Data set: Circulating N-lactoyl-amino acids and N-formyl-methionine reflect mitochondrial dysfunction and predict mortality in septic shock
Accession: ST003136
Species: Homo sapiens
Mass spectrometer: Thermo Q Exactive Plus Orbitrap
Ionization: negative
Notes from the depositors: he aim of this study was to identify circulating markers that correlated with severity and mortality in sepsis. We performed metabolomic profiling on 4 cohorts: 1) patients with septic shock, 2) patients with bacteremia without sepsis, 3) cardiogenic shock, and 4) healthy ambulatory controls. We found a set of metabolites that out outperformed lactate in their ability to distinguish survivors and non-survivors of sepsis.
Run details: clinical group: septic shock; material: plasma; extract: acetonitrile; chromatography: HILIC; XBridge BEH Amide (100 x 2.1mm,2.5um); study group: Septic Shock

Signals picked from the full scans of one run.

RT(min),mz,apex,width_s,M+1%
5.51,97.977,6.4e5,13,-
5.51,228.028,4.1e5,6,-
5.51,160.993,3.9e5,14,-
5.51,531.883,2.1e5,10,-
5.51,285.086,1.5e5,3,-
5.51,629.860,9.0e4,10,-
5.51,337.975,7.9e4,14,-
5.51,533.882,6.4e4,13,-
5.51,554.874,6.3e4,12,-
5.51,534.923,5.3e4,9,-
5.53,678.912,8.4e5,5,-
5.53,417.018,8.2e5,3,-
5.53,342.971,8.0e5,6,-
5.53,414.008,7.6e5,3,-
5.53,577.926,7.5e5,6,14
5.53,223.062,7.4e5,5,-
5.53,440.948,6.4e5,6,-
5.53,319.041,5.1e5,3,-
5.53,514.995,5.1e5,3,-
5.53,511.985,5.0e5,3,-
5.53,339.961,4.1e5,5,-
5.53,256.947,3.9e5,19,-
5.53,316.031,3.6e5,5,-
5.53,93.055,3.3e5,6,-
5.53,675.903,2.9e5,6,-
5.53,169.002,2.8e5,6,-
5.53,776.889,2.7e5,6,-
5.53,538.925,2.6e5,6,-
5.53,680.915,2.6e5,5,-
5.53,285.993,2.5e5,5,-
5.53,92.048,2.5e5,6,-
5.53,718.848,2.5e5,6,-
5.53,175.012,2.4e5,5,-
5.53,437.938,2.4e5,5,-
5.53,344.969,2.2e5,6,-
5.53,484.938,2.0e5,6,-
5.53,424.917,1.9e5,7,-
5.53,582.914,1.8e5,5,-
5.53,187.997,1.7e5,6,-
5.53,190.025,1.6e5,6,-
5.53,620.870,1.5e5,6,-
5.53,535.915,1.5e5,5,-
5.53,122.960,1.3e5,17,-
5.53,159.973,1.3e5,17,-
5.53,155.925,1.2e5,8,-
5.53,119.046,1.2e5,10,-
5.53,522.893,1.2e5,6,-
5.53,584.934,1.1e5,5,-
5.53,369.007,9.6e4,5,-
5.53,540.922,8.7e4,5,-
5.53,421.908,6.9e4,7,-
5.53,137.036,5.6e4,12,-
5.55,156.926,7.7e5,8,-
5.55,172.012,7.6e5,6,-
5.55,156.968,5.7e5,7,-
5.55,191.007,4.3e5,6,-
5.55,311.938,3.9e5,16,-
5.55,147.017,2.8e5,5,-
5.55,157.021,2.6e5,14,-
5.55,263.095,2.5e5,5,-
5.55,170.033,2.5e5,6,-
5.55,326.939,2.4e5,6,-
5.55,157.015,2.3e5,7,-
5.55,244.994,2.2e5,6,-
5.55,157.007,1.9e5,15,-
5.55,411.913,1.4e5,14,-
5.55,677.902,1.2e5,6,-
5.55,89.038,1.2e5,6,-
5.55,219.038,1.0e5,10,-
5.55,159.056,9.5e4,10,-
5.55,323.930,9.4e4,5,-
5.55,219.052,7.4e4,8,-
5.55,353.168,7.2e4,9,-
5.55,352.727,7.1e4,7,-
5.55,394.895,5.9e4,14,-
5.55,370.966,5.6e4,5,-
5.57,133.081,1.0e6,6,-
5.57,260.076,6.1e5,5,-
5.57,168.078,5.4e5,10,-
5.57,326.016,4.8e5,5,-
5.57,423.994,4.1e5,5,-
5.57,112.052,3.8e5,14,-
5.57,257.066,2.5e5,5,-
5.57,521.970,2.4e5,5,-
5.57,427.012,2.1e5,5,-
5.57,524.989,9.7e4,5,-
5.57,649.857,5.7e4,12,-
5.59,160.968,2.5e5,20,-
5.59,205.083,2.2e5,8,-
5.61,311.098,3.7e5,5,-
5.61,394.878,3.6e5,19,-
5.61,266.055,2.8e5,8,-
5.61,492.855,2.3e5,16,-
5.61,201.124,2.3e5,6,-
5.61,742.777,9.1e4,5,-
5.61,141.955,8.6e4,17,-
5.61,352.868,8.0e4,7,-
5.61,546.824,5.6e4,6,-
5.61,92.975,4.3e4,9,-
5.61,111.009,4.2e4,7,-
5.63,371.119,2.8e5,6,-
5.63,116.072,2.2e5,28,-
5.63,72.993,1.6e5,9,-
5.63,254.891,1.3e5,7,-
5.63,95.014,1.3e5,7,-
5.63,233.007,8.4e4,8,-
5.63,492.837,8.3e4,19,-
5.63,181.986,6.9e4,5,-
5.64,118.041,3.9e5,9,-
5.64,143.035,3.3e5,9,-
5.64,221.031,2.4e5,6,-
5.64,265.075,2.4e5,7,-
5.64,350.870,2.2e5,20,-
5.64,238.093,1.9e5,13,-
5.64,267.091,1.7e5,6,-
5.64,314.005,1.7e5,5,-
5.64,255.110,1.6e5,5,-
5.64,411.982,1.3e5,5,-
5.64,492.933,1.2e5,5,-
5.64,215.015,1.2e5,7,-
5.64,144.067,1.2e5,10,-
5.64,120.017,1.2e5,6,-
5.64,244.113,1.1e5,12,-
5.64,448.847,1.0e5,7,-
5.64,150.023,9.7e4,6,-
5.64,187.109,8.5e4,5,-
5.64,90.010,7.5e4,9,-
5.64,491.860,5.7e4,16,-
5.64,83.014,5.5e4,5,-
5.64,125.024,5.0e4,8,-
5.66,101.025,9.6e5,6,-
5.66,327.153,7.1e5,6,-
5.66,245.054,6.1e5,5,-
5.66,199.001,6.0e5,5,-
5.66,85.005,5.0e5,21,-
5.66,318.096,4.4e5,5,-
5.66,252.893,4.3e5,7,-
5.66,271.114,3.8e5,6,-
5.66,212.160,3.5e5,5,-
5.66,203.104,2.9e5,5,-
5.66,202.012,2.1e5,5,-
5.66,196.926,1.9e5,13,-
5.66,277.134,1.8e5,6,-
5.66,211.075,1.7e5,5,-
5.66,268.104,1.5e5,5,-
5.66,296.882,1.5e5,7,-
5.66,253.984,1.5e5,5,-
5.66,394.859,1.1e5,9,-
5.66,177.041,1.1e5,6,-
5.66,274.124,9.7e4,5,-
5.66,97.965,9.6e4,20,-
5.66,154.062,9.2e4,5,-
5.66,432.815,6.9e4,6,-
5.68,72.009,5.2e5,6,-
5.68,145.014,4.3e5,5,-
5.68,129.019,2.9e5,6,-
5.68,191.056,2.5e5,6,-
5.68,236.861,2.4e5,6,-
5.68,91.030,2.1e5,5,-
5.68,160.949,1.9e5,9,-
5.68,246.039,1.8e5,5,-
5.68,99.009,1.5e5,7,-
5.68,334.839,1.3e5,5,-
5.68,111.020,9.2e4,8,-
5.68,106.041,7.8e4,5,-
5.68,112.040,5.2e4,7,-
5.68,122.036,4.1e4,6,-
5.70,94.981,1.0e6,3,-
5.70,87.020,7.0e4,10,-
5.72,291.058,1.0e6,3,-
5.72,82.003,6.6e5,3,-
5.72,311.099,3.0e5,5,-
5.74,404.997,8.8e5,6,-
5.74,590.968,8.5e5,6,-
5.74,524.996,7.5e5,5,-
5.74,664.983,7.1e5,5,-
5.74,672.971,6.4e5,9,-
5.74,746.986,5.4e5,3,-
5.74,337.060,3.4e5,5,-
5.74,419.063,2.3e5,6,-
5.74,198.027,2.1e5,5,-
5.76,568.050,1.0e6,6,-
5.76,402.037,9.6e5,6,-
5.76,650.053,6.4e5,5,-
5.76,127.997,6.2e5,6,-
5.76,484.040,6.0e5,6,-
5.76,238.031,5.9e5,6,-
5.76,754.973,5.5e5,8,-
5.76,171.027,4.3e5,25,-
5.76,732.056,3.8e5,7,-
5.78,809.022,6.1e5,13,-
5.78,813.015,6.1e5,8,28
5.78,113.993,4.1e5,32,-
5.78,918.979,3.1e5,6,-
5.78,141.934,3.1e5,32,-
5.78,140.108,3.1e5,16,-
5.80,798.045,7.3e5,30,-
5.80,468.995,5.3e5,30,-
5.80,836.976,4.8e5,10,-
5.80,390.034,4.5e5,18,-
